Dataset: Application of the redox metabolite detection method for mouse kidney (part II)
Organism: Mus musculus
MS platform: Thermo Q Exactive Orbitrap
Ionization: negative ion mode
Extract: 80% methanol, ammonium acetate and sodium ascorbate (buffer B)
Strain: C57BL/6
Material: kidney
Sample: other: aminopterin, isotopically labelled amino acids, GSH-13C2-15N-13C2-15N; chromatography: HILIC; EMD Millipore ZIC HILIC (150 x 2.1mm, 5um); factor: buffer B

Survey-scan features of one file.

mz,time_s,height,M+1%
71.014,313,4.7e5,-
284.998,313,2.1e5,-
223.134,313,1.2e5,-
235.121,313,1.1e5,-
292.192,313,8.7e4,-
242.220,313,8.6e4,-
296.100,313,8.5e4,-
270.135,313,8.2e4,-
280.236,313,7.6e4,-
244.130,313,7.5e4,-
308.063,313,7.4e4,-
221.012,315,5.6e5,-
431.588,315,1.8e5,-
358.041,315,1.8e5,6
223.964,315,1.6e5,-
373.986,315,1.4e5,-
253.119,315,8.7e4,-
87.009,316,5.8e5,-
172.987,316,4.2e5,-
136.028,316,3.8e5,-
270.975,316,2.7e5,-
301.057,316,2.3e5,3
245.114,316,2.3e5,-
399.236,316,2.0e5,-
154.087,316,1.9e5,-
179.056,316,1.9e5,-
141.007,316,1.9e5,-
287.990,316,1.4e5,-
116.035,316,1.4e5,-
228.205,316,1.3e5,-
238.128,316,1.1e5,-
269.979,316,1.0e5,-
336.898,316,9.9e4,-
226.083,316,9.1e4,-
261.055,316,8.7e4,-
290.983,316,8.4e4,-
236.086,316,7.6e4,-
189.058,318,5.2e5,-
315.034,318,4.7e5,-
331.008,318,2.1e5,-
309.026,318,2.1e5,-
337.016,318,1.9e5,-
284.268,318,1.5e5,-
447.224,318,1.4e5,-
352.990,318,1.1e5,-
225.962,318,9.7e4,-
314.198,318,9.4e4,-
336.058,318,8.1e4,-
253.130,318,7.8e4,-
220.009,319,4.7e5,-
249.150,319,1.5e5,-
89.002,319,4.0e5,-
115.021,319,3.9e5,-
162.023,319,2.6e5,-
89.015,319,2.4e5,-
333.094,319,1.5e5,-
267.233,319,9.0e4,-
306.077,319,8.2e4,-
221.182,319,7.5e4,-
278.952,319,7.5e4,-
89.047,320,3.4e5,-
195.049,320,2.8e5,-
146.046,320,2.3e5,-
261.150,320,1.9e5,-
223.964,320,1.9e5,-
205.160,320,1.7e5,-
459.600,320,1.6e5,-
72.970,320,1.6e5,-
398.102,320,1.2e5,-
386.081,320,1.1e5,-
258.921,320,1.1e5,-
280.208,320,1.0e5,-
320.092,320,9.9e4,-
289.986,320,8.5e4,-
247.045,320,8.4e4,-
244.130,320,7.1e4,-
197.006,322,4.1e5,-
235.082,322,3.6e5,-
255.032,322,2.8e5,-
146.966,322,2.7e5,-
265.044,322,1.3e5,-
158.017,322,1.3e5,-
343.569,322,1.2e5,-
708.127,322,1.1e5,-
250.145,322,1.0e5,-
430.092,322,9.3e4,-
238.128,322,9.2e4,-
392.047,322,9.1e4,-
294.135,322,7.6e4,-
129.019,323,6.2e5,-
99.009,323,1.3e5,-
245.078,323,7.9e4,-
340.204,323,7.2e4,-
343.069,325,6.0e5,-
291.089,325,5.2e5,18
341.080,325,3.6e5,-
283.104,325,1.3e5,-
213.113,325,1.1e5,-
288.108,325,8.3e4,-
245.047,325,7.4e4,-
290.093,326,1.5e5,-
218.013,326,1.4e5,-
117.056,326,1.2e5,-
188.939,326,1.0e5,-
172.025,326,8.9e4,-
227.072,326,8.6e4,-
687.148,328,2.8e5,-
387.078,328,3.3e5,13
349.081,328,1.7e5,-
234.008,328,1.4e5,-
145.051,328,1.4e5,-
794.560,328,7.7e4,-
270.129,328,7.3e4,-
138.019,328,7.2e4,-
193.062,329,2.5e5,-
334.045,329,1.6e5,-
138.942,329,1.2e5,-
276.047,329,7.9e4,-
185.155,329,7.0e4,-
315.056,331,1.1e5,-
137.105,331,6.5e5,-
235.039,331,1.4e5,-
279.109,331,1.3e5,-
116.929,331,1.2e5,-
204.913,331,1.2e5,-
125.900,331,1.1e5,-
153.998,331,9.9e4,-
264.018,331,9.5e4,-
239.077,331,9.2e4,-
320.085,331,8.6e4,-
113.024,332,6.3e5,-
324.167,332,3.9e5,-
193.081,332,3.0e5,-
256.067,332,2.1e5,-
257.089,332,1.5e5,-
137.941,332,1.3e5,-
255.046,332,1.2e5,-
131.035,332,1.1e5,-
491.125,332,1.1e5,-
688.147,332,9.1e4,-
259.043,332,8.9e4,-
235.954,332,8.7e4,-
319.028,332,8.3e4,-
277.055,332,8.1e4,-
228.932,332,8.0e4,-
263.077,332,7.8e4,-
233.064,332,7.5e4,-
76.970,334,5.3e5,-
387.151,334,5.1e5,23
269.126,334,4.8e5,-
215.054,334,4.5e5,-
155.002,334,2.7e5,-
375.023,334,1.8e5,-
231.045,334,1.4e5,-
142.087,334,1.4e5,-
140.978,334,1.2e5,-
343.569,334,9.0e4,-
131.084,334,7.2e4,-
232.925,335,2.4e5,-
154.948,335,1.5e5,-
158.127,335,1.3e5,-
271.049,335,1.3e5,-
405.171,335,1.3e5,24
125.024,335,1.1e5,-
284.268,335,9.7e4,-
229.048,337,4.3e5,-
203.020,337,2.2e5,-
395.137,337,2.1e5,-
227.104,337,9.4e4,-
83.014,337,7.6e4,-
254.096,338,4.8e5,16
193.063,338,3.1e5,-
159.030,338,2.3e5,-
297.046,338,1.7e5,-
404.132,338,1.4e5,-
193.084,338,1.1e5,-
144.111,338,9.7e4,-
300.036,338,8.4e4,-
254.220,338,7.8e4,-
205.065,338,7.7e4,-
193.036,338,7.3e4,-
149.995,338,7.2e4,-
265.148,340,3.6e5,-
123.902,340,3.0e5,-
233.030,340,2.6e5,14
143.035,340,1.9e5,-
99.009,340,1.8e5,-
283.024,340,9.6e4,-
230.115,341,2.2e5,13
334.027,341,1.4e5,-
133.014,341,1.3e5,-
126.905,341,1.3e5,-
112.986,341,1.1e5,-
317.126,341,9.6e4,34
190.010,341,8.9e4,-
170.082,341,8.3e4,-
321.100,341,8.2e4,-
395.020,341,8.0e4,-
343.113,341,7.2e4,-
196.073,343,6.7e5,-
142.051,343,4.1e5,-
231.099,343,3.1e5,-
142.999,343,2.0e5,-
161.065,343,1.7e5,-
262.058,343,1.5e5,-
281.114,343,1.1e5,-
311.086,343,7.4e4,-
322.115,344,5.8e5,14
150.017,344,3.3e5,-
139.999,344,3.2e5,-
74.025,344,1.4e5,-
171.066,344,9.0e4,-
132.930,344,8.8e4,-
347.062,344,8.0e4,-
213.013,344,7.1e4,-
221.155,344,7.0e4,-
232.046,344,7.0e4,-
217.083,346,5.5e5,-
330.069,346,3.5e5,15
372.105,346,3.0e5,18
302.001,346,2.9e5,-
130.040,346,2.2e5,-
329.048,346,2.0e5,13
129.032,346,1.3e5,-
294.994,346,1.3e5,-
260.041,346,1.2e5,-
146.028,346,1.2e5,-
240.124,346,1.0e5,-
279.060,346,8.9e4,-
241.145,346,7.5e4,-
127.040,346,7.2e4,-
418.099,347,1.6e5,-
200.104,347,1.0e5,-
169.087,347,9.6e4,-
190.072,347,8.0e4,-
134.049,347,7.5e4,-
305.030,349,2.3e5,-
127.004,349,1.1e5,-
543.140,349,9.0e4,-
558.141,349,8.5e4,-
379.071,349,7.8e4,-
127.076,349,7.4e4,-
351.057,350,4.5e5,-
149.046,350,1.9e5,-
135.025,350,1.8e5,-
169.098,350,1.3e5,-
143.071,350,1.2e5,-
307.066,350,9.6e4,-
78.959,350,9.1e4,-
334.078,350,8.9e4,-
579.119,350,8.8e4,-
345.022,350,8.0e4,-
738.273,350,7.3e4,-
224.083,350,7.3e4,-
147.066,352,3.5e5,-
128.041,352,2.2e5,-
452.593,352,1.5e5,-
307.105,352,1.3e5,-
492.171,352,1.3e5,-
208.029,352,8.9e4,-
220.119,352,8.5e4,-
142.999,353,5.7e5,-
557.138,353,3.0e5,-
321.066,353,2.6e5,23
160.098,353,2.1e5,-
267.058,353,2.1e5,-
283.069,353,1.8e5,-
267.062,353,1.5e5,-
348.092,353,1.1e5,-
471.193,353,9.8e4,-
449.240,353,9.3e4,-
255.365,353,8.4e4,-
262.716,353,7.4e4,60
573.111,353,7.3e4,-
352.089,354,1.3e5,23
158.119,354,1.9e5,-
184.098,354,1.8e5,-
129.056,354,1.7e5,-
285.146,354,1.3e5,-
319.079,354,1.1e5,-
267.054,354,8.8e4,-
281.089,354,8.6e4,-
185.118,354,8.2e4,-
763.566,354,7.2e4,-
470.190,356,4.5e5,-
217.119,356,2.0e5,-
356.129,356,9.8e4,-
306.077,356,8.6e4,-
475.352,356,8.5e4,-
119.050,356,7.6e4,-
136.028,357,4.1e5,-
244.094,357,2.9e5,-
202.109,357,2.9e5,-
144.976,357,2.3e5,-
137.025,357,1.9e5,-
166.036,357,1.5e5,-
139.051,357,1.3e5,-
433.113,357,1.2e5,-
185.155,357,9.3e4,-
674.219,357,9.2e4,-
323.101,357,8.2e4,-
76.970,359,6.5e5,-
268.070,359,3.5e5,-
270.081,359,3.0e5,29
100.053,359,2.8e5,-
267.088,359,1.9e5,-
264.109,359,1.7e5,-
135.026,359,1.6e5,-
424.579,359,1.2e5,-
652.236,359,9.5e4,37
72.993,359,8.5e4,-
445.115,359,8.2e4,-
101.061,360,2.7e5,-
359.085,360,2.5e5,-
229.083,360,1.2e5,-
587.269,360,7.0e4,-
406.135,361,5.1e5,19
126.020,362,5.3e5,-
124.988,362,4.7e5,-
93.035,362,2.0e5,-
385.157,362,1.7e5,27
78.959,362,1.6e5,-
390.135,362,1.1e5,-
422.109,362,1.1e5,-
125.900,362,9.3e4,-
769.317,362,9.1e4,-
182.964,362,8.1e4,-
148.039,362,7.8e4,-
255.364,362,7.1e4,-
179.075,363,4.0e5,-
173.540,363,1.5e5,-
318.047,363,1.3e5,-
133.087,363,1.1e5,-
202.117,363,1.0e5,-
176.039,365,1.8e5,-
88.040,365,1.4e5,-
460.608,365,1.1e5,-
394.046,365,1.0e5,31
351.050,366,3.7e5,17
176.002,366,1.8e5,-
239.140,366,1.3e5,24
361.089,366,1.1e5,-
221.032,366,1.0e5,-
495.119,366,9.8e4,-
370.065,366,8.9e4,-
180.076,366,8.7e4,-
82.030,366,8.2e4,-
212.060,366,7.5e4,-
188.093,366,7.2e4,-
126.020,368,6.8e5,8
154.058,368,3.8e5,-
190.036,368,2.8e5,-
320.162,368,2.2e5,-
263.375,368,2.1e5,-
112.040,368,1.8e5,-
78.959,368,1.2e5,-
113.036,368,1.1e5,-
322.061,368,8.6e4,-
267.089,368,7.7e4,-
368.077,368,7.4e4,-
308.078,368,7.4e4,-
432.085,369,5.5e5,31
143.046,369,4.5e5,-
96.977,369,3.5e5,-
134.082,369,2.6e5,-
340.071,369,1.8e5,-
425.569,369,1.2e5,52
255.366,369,1.2e5,-
169.087,369,8.7e4,-
175.025,371,4.5e5,-
187.016,371,2.4e5,-
130.999,371,1.4e5,-
263.710,371,7.8e4,-
325.114,371,7.7e4,-
74.025,371,7.2e4,-
111.009,372,4.8e5,-
336.058,372,4.2e5,-
412.056,372,2.6e5,-
145.014,372,2.0e5,-
379.100,372,1.8e5,-
187.032,372,1.5e5,-
865.182,372,1.4e5,-
347.026,372,1.2e5,-
125.900,372,1.0e5,-
443.069,372,7.5e4,-
369.061,373,6.1e5,-
332.063,373,1.2e5,21
112.988,374,2.2e5,-
159.078,374,1.4e5,-
459.600,374,1.1e5,-
98.025,374,7.3e4,-
271.007,375,1.1e5,-
255.032,375,3.1e5,33
114.936,375,2.7e5,-
340.104,375,2.5e5,13
380.056,375,2.5e5,22
99.009,375,2.5e5,-
225.065,375,2.4e5,-
199.016,375,1.8e5,-
83.014,375,1.4e5,-
